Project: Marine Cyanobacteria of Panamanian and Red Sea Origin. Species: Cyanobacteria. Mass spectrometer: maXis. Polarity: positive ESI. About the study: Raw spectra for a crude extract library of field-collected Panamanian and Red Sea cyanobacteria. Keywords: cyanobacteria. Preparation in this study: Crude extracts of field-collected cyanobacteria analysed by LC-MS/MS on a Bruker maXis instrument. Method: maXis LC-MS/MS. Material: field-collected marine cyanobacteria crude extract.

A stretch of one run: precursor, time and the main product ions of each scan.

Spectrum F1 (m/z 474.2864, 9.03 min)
133.0957 (9), 147.1144 (7), 148.0652 (11), 174.0835 (13), 174.1304 (8), 175.1084 (10), 181.2137 (9), 185.0793 (10), 190.1165 (7), 193.1213 (8), 202.1263 (7), 221.1332 (11), 274.1642 (8), 281.1931 (8), 333.1731 (7), 335.1862 (15), 414.2632 (7), 474.2825 (100)

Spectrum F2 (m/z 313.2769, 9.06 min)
93.0696 (5), 109.0981 (7), 119.0833 (5), 121.1001 (5), 149.1317 (4), 179.1768 (5), 233.2276 (4), 239.2393 (6), 257.2473 (3), 277.2169 (5), 295.1836 (3), 311.2540 (27), 313.2742 (100)

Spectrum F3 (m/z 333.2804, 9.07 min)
93.0657 (6), 95.0850 (7), 97.1025 (8), 109.0989 (11), 137.1310 (5), 145.1030 (5), 151.1522 (8), 175.0637 (5), 221.2274 (9), 239.2373 (59), 240.2401 (12), 257.2455 (13), 258.2520 (6), 313.2738 (100), 314.2798 (30), 315.2765 (12), 331.2319 (5), 331.2784 (14)

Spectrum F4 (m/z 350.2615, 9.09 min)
112.0301 (28), 149.0139 (16), 191.1064 (15), 196.0755 (23), 202.0951 (14), 209.1531 (16), 212.2072 (14), 223.0523 (21), 231.1467 (31), 239.2352 (39), 241.1317 (29), 292.2350 (16), 308.2063 (17), 313.2684 (37), 323.2049 (15), 335.2897 (17), 348.2523 (27), 350.2579 (100)

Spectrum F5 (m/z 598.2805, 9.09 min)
117.0671 (6), 123.0841 (6), 208.1046 (8), 223.0947 (6), 234.1083 (14), 252.1185 (13), 299.2255 (6), 322.1271 (100), 323.1297 (12), 323.1763 (7), 401.2458 (6), 497.1537 (9), 502.3376 (6), 552.9803 (7), 580.4374 (7), 581.4633 (6), 595.3568 (8), 596.3144 (5)

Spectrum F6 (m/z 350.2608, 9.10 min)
112.0287 (10), 131.0009 (28), 149.0126 (23), 206.1210 (11), 223.0505 (13), 224.1425 (13), 231.1422 (18), 239.2330 (12), 282.2379 (10), 295.1942 (14), 308.2025 (13), 313.2057 (10), 313.2717 (31), 331.2076 (10), 335.2845 (21), 348.2584 (23), 348.3087 (11), 350.2580 (100)

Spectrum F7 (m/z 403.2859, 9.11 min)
105.0698 (43), 121.0995 (30), 133.0995 (27), 135.1194 (33), 143.0898 (18), 149.1316 (27), 157.1358 (19), 191.1438 (29), 217.0875 (20), 217.1937 (30), 241.1840 (24), 259.2079 (35), 263.2016 (19), 277.2161 (29), 305.2467 (100), 306.2487 (33), 401.2641 (23), 401.7635 (19)

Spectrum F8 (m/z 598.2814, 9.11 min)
180.1177 (7), 212.1324 (6), 226.1137 (7), 234.1112 (18), 235.1144 (8), 253.1177 (6), 322.1247 (100), 323.1328 (17), 324.1350 (7), 361.7459 (7), 363.1709 (5), 403.3437 (7), 433.2707 (5), 496.1717 (8), 498.1694 (5), 580.4423 (5), 596.2525 (5), 596.3293 (10)

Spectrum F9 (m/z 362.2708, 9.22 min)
95.0857 (8), 223.0105 (7), 313.2007 (9), 313.2767 (8), 327.2918 (5), 347.1838 (7), 360.2445 (6), 362.2660 (100)

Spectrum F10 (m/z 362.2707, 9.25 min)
163.1476 (3), 175.0093 (4), 177.0614 (5), 197.1280 (4), 257.2156 (5), 332.2742 (5), 342.2006 (5), 345.2341 (4), 362.2668 (100)

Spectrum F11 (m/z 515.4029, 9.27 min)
112.0283 (11), 157.1037 (5), 223.0495 (19), 231.1415 (10), 239.2423 (5), 240.1484 (6), 295.1953 (9), 313.2055 (8), 313.2727 (9), 331.2142 (8), 350.2583 (100), 350.7617 (57), 351.2615 (14), 351.7632 (8), 352.2580 (7), 359.2608 (6), 387.2420 (12), 513.3285 (6)

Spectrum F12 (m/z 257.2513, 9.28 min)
97.1012 (35), 101.0604 (35), 102.0907 (33), 107.0815 (39), 116.0749 (28), 135.1161 (51), 149.1298 (76), 159.9734 (46), 163.1497 (100), 177.1635 (29), 188.0085 (33), 191.9947 (47), 201.1973 (32), 219.2101 (89), 221.2185 (32), 237.2218 (61), 238.2298 (29), 257.2508 (83)

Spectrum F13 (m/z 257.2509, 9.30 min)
95.1009 (35), 121.1015 (35), 124.1229 (47), 135.1178 (71), 137.1367 (34), 148.9814 (36), 149.0118 (46), 149.1322 (84), 153.1200 (58), 163.1487 (35), 181.1593 (51), 189.8712 (35), 190.0040 (49), 201.0870 (35), 219.2127 (100), 220.2175 (59), 237.2173 (39), 238.2232 (75)

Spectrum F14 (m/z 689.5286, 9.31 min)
239.2368 (9), 313.2733 (23), 350.2555 (11), 353.2659 (24), 354.2717 (31), 355.2728 (14), 358.2468 (10), 359.2407 (11), 362.2666 (100), 363.2677 (18), 405.2199 (16), 523.3783 (13), 523.8832 (10), 524.3848 (19), 524.8843 (13), 525.3809 (13), 525.8851 (9), 686.5007 (13)

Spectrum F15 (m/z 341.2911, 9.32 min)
95.0815 (14), 109.0973 (12), 116.0704 (65), 117.0735 (11), 130.0957 (8), 165.0692 (8), 193.1905 (8), 207.2098 (15), 208.2194 (9), 223.1600 (8), 293.7259 (15), 308.2583 (100), 309.2598 (23), 310.2691 (11), 313.2733 (7), 322.2798 (12), 339.2482 (14), 339.2895 (42)

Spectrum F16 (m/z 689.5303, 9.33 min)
239.2354 (8), 313.2763 (13), 331.2857 (9), 353.2664 (15), 354.2687 (26), 355.2714 (26), 356.2771 (10), 359.2486 (6), 362.2656 (100), 363.2683 (20), 405.2130 (7), 522.8840 (6), 523.3815 (11), 524.3804 (18), 524.8848 (10), 525.3847 (10), 525.8817 (11), 686.4924 (11)

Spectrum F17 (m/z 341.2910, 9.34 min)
95.0841 (14), 116.0714 (100), 117.0606 (7), 118.0752 (6), 143.8190 (7), 149.1324 (6), 162.0985 (8), 173.1326 (8), 175.1517 (6), 308.2593 (93), 308.3595 (8), 309.2672 (22), 311.1948 (8), 331.2205 (7), 333.2483 (11), 339.2641 (20), 339.2910 (61), 341.2879 (19)

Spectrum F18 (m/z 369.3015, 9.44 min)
115.0532 (8), 143.0876 (8), 189.0118 (9), 231.1420 (8), 236.1701 (8), 277.2595 (7), 313.2033 (6), 350.2608 (11), 350.7574 (7), 367.1617 (6), 367.2078 (11), 367.2789 (5), 369.2967 (100)

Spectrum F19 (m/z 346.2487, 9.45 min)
131.0023 (10), 161.1023 (13), 174.0943 (13), 182.1173 (17), 203.1457 (10), 210.1454 (12), 243.1301 (19), 258.1711 (9), 261.1462 (10), 295.1949 (12), 313.2726 (12), 346.2472 (100)

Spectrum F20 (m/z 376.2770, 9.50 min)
95.0855 (33), 135.1204 (16), 147.0784 (23), 159.1140 (32), 165.1230 (23), 177.1329 (27), 213.1964 (26), 223.0456 (16), 247.2384 (36), 265.2519 (49), 266.2583 (30), 287.1565 (20), 339.2133 (20), 339.2839 (44), 357.2229 (22), 357.3141 (32), 374.2609 (45), 376.2751 (100)

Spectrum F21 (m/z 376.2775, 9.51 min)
91.0639 (11), 109.1031 (11), 131.0030 (18), 135.1172 (17), 153.1009 (11), 160.1140 (11), 179.8428 (12), 265.2529 (14), 266.2545 (14), 277.2165 (15), 278.2180 (14), 291.1443 (18), 321.2096 (16), 339.2932 (17), 341.2995 (14), 357.2997 (22), 373.8783 (12), 376.2735 (100)

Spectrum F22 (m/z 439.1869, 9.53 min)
119.0849 (9), 121.0981 (6), 131.0886 (7), 133.1006 (6), 147.1170 (11), 161.1337 (6), 195.1123 (8), 199.1486 (11), 219.1389 (7), 259.1746 (7), 277.2165 (10), 283.2059 (6), 301.2193 (10), 317.2083 (99), 318.2156 (18), 339.2207 (6), 359.2559 (100), 360.2589 (15)

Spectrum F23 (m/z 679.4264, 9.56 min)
148.0666 (5), 149.0605 (5), 184.0736 (7), 247.2354 (6), 268.2660 (5), 320.1888 (4), 322.2402 (6), 339.2201 (5), 379.2828 (6), 395.7635 (5), 420.2640 (4), 436.2918 (6), 659.4510 (6), 675.4362 (7), 676.4890 (7), 677.1418 (6), 677.4948 (6), 679.4178 (100)

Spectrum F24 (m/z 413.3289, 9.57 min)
93.0709 (4), 95.0910 (5), 119.0900 (7), 121.0978 (7), 133.1002 (7), 135.1148 (10), 149.1321 (7), 153.0546 (5), 161.1275 (5), 163.1520 (4), 174.0917 (6), 191.0159 (6), 265.2566 (6), 277.2146 (39), 299.1707 (5), 340.2978 (7), 394.3246 (6), 413.3239 (100)

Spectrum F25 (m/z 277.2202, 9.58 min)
91.0557 (28), 93.0672 (29), 105.0713 (54), 107.0864 (55), 109.1018 (25), 121.1030 (42), 123.1191 (25), 131.0867 (25), 133.1039 (31), 135.1186 (100), 149.1310 (73), 150.1347 (25), 161.1298 (24), 173.1364 (26), 195.1417 (24), 207.1407 (25), 231.1743 (23), 259.2083 (32)

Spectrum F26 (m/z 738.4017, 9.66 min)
248.0895 (8), 250.0921 (8), 350.2713 (9), 351.1689 (11), 351.2919 (8), 379.2844 (100), 380.2842 (49), 381.2867 (13), 421.2604 (12), 422.2587 (10), 436.1138 (10), 636.3008 (9), 637.3660 (9), 661.3960 (8), 679.4135 (10), 735.4398 (10), 735.4793 (10), 736.3999 (9)

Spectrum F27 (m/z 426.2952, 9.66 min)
161.1320 (22), 169.1181 (27), 197.1322 (23), 273.2232 (28), 325.2356 (47), 380.2001 (29), 411.3351 (23), 423.2646 (75), 424.2797 (35), 424.3179 (19), 426.2933 (100)

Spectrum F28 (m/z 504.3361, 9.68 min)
128.0713 (27), 133.0613 (36), 151.0751 (37), 179.0717 (56), 197.0779 (35), 199.1125 (29), 219.1703 (36), 223.1436 (43), 254.1606 (29), 269.1494 (29), 301.1746 (28), 313.2763 (27), 362.2838 (27), 479.3526 (51), 485.3304 (28), 502.3112 (71), 502.3713 (41), 504.3319 (100)

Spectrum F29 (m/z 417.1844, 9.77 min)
110.9875 (16), 125.0611 (24), 135.0434 (28), 153.0535 (74), 154.0598 (15), 171.0648 (59), 171.1365 (22), 227.1256 (72), 229.1445 (15), 253.2180 (17), 293.2061 (100), 294.2118 (40), 301.2157 (20), 302.2294 (15), 307.2321 (15), 335.2578 (88), 335.3081 (23), 336.2589 (22)

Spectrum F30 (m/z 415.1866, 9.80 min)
108.0528 (9), 125.0590 (16), 153.0563 (24), 161.1298 (11), 166.1338 (8), 171.0652 (51), 227.1262 (32), 235.2111 (11), 253.2129 (11), 263.2017 (8), 271.2235 (9), 293.2076 (100), 295.2172 (10), 335.2550 (39), 336.2579 (12), 339.2485 (11), 413.2657 (12), 413.3453 (11)
